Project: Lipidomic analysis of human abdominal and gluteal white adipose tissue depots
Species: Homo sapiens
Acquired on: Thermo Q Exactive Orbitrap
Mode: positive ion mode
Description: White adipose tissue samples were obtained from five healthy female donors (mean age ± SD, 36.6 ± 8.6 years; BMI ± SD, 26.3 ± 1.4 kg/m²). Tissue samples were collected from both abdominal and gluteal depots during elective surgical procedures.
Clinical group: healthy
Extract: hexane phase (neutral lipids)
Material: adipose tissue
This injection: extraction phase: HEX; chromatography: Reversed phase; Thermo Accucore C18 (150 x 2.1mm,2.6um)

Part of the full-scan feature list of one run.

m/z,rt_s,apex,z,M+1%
548.347,182,5.3e4,-,-
336.129,182,3.7e4,-,-
500.359,185,1.4e5,-,-
504.321,185,5.4e4,-,-
360.363,185,4.9e4,-,-
526.432,187,5.1e5,-,-
560.417,187,4.9e5,1,31
746.564,187,1.1e5,-,-
411.173,187,1.0e5,-,-
480.158,187,9.1e4,-,-
491.113,187,7.9e4,-,-
456.231,187,7.8e4,-,-
464.132,187,6.1e4,-,-
297.083,187,5.5e4,-,-
352.898,187,4.1e4,-,-
464.359,190,1.1e6,1,27
380.338,190,4.8e5,1,20
363.311,190,1.8e5,-,-
530.370,190,1.4e5,-,-
306.301,190,5.4e4,-,-
426.325,190,5.0e4,-,-
698.594,190,4.9e4,-,-
372.167,193,5.5e4,-,-
282.280,193,4.7e4,-,-
314.342,193,4.7e4,-,-
516.391,195,6.8e5,1,30
482.406,195,5.8e5,1,31
336.311,195,5.2e5,-,-
319.285,195,4.7e5,-,-
456.333,195,1.7e5,-,-
352.322,195,1.3e5,-,-
329.233,195,4.3e4,-,-
376.270,198,2.8e5,-,-
330.337,198,2.1e5,1,26
659.514,198,8.0e4,-,-
448.340,198,7.7e4,-,-
470.853,198,7.0e4,-,-
396.368,198,4.5e4,-,-
424.203,198,4.5e4,-,-
742.501,201,1.3e6,1,52
284.332,201,8.9e5,1,22
275.259,201,3.6e5,-,-
292.285,201,8.6e4,-,-
514.879,201,8.3e4,-,-
385.379,201,6.5e4,-,-
834.615,201,6.4e4,-,-
747.567,201,6.3e4,-,-
369.385,201,5.7e4,-,-
672.526,201,5.0e4,-,-
640.516,201,4.7e4,-,-
702.495,203,1.2e6,1,45
267.123,203,2.3e5,-,-
728.489,203,2.2e5,-,-
412.306,203,1.3e5,-,-
270.316,203,8.2e4,-,-
320.316,203,7.6e4,-,-
668.547,203,6.0e4,-,-
258.207,203,5.1e4,-,-
305.247,203,4.2e4,-,-
695.393,206,1.7e6,1,44
438.380,206,7.3e5,1,28
472.364,206,6.8e5,1,26
315.233,206,5.5e5,-,-
419.248,206,5.3e4,-,-
345.264,206,5.0e4,-,-
557.445,206,5.0e4,-,-
316.212,206,4.3e4,-,-
337.235,211,1.6e6,-,-
360.311,211,9.3e5,-,-
332.280,211,4.5e5,-,-
615.487,211,9.4e4,-,-
656.339,211,6.3e4,-,-
333.300,214,2.0e5,-,-
527.436,214,1.6e5,-,-
765.644,214,5.2e4,-,-
427.390,214,4.7e4,-,-
428.338,216,5.8e5,1,28
541.451,216,5.5e4,-,-
394.354,219,5.5e5,1,10
485.361,219,3.5e5,1,30
430.390,219,2.3e5,-,-
427.358,219,2.1e5,-,-
445.368,219,9.5e4,-,-
508.436,219,7.1e4,-,-
456.141,219,6.6e4,-,-
304.896,222,8.1e4,-,-
251.165,222,4.8e4,-,-
654.333,227,7.1e5,1,37
580.917,227,4.9e4,-,-
356.290,227,4.4e4,-,-
300.290,230,4.8e5,-,-
637.306,230,1.7e5,1,50
325.273,230,5.9e4,-,-
734.021,230,5.0e4,-,-
385.874,230,4.8e4,-,-
545.462,230,4.6e4,-,-
548.347,230,4.3e4,-,-
271.191,232,1.4e6,-,-
425.231,232,1.3e6,-,-
384.311,232,3.0e5,-,-
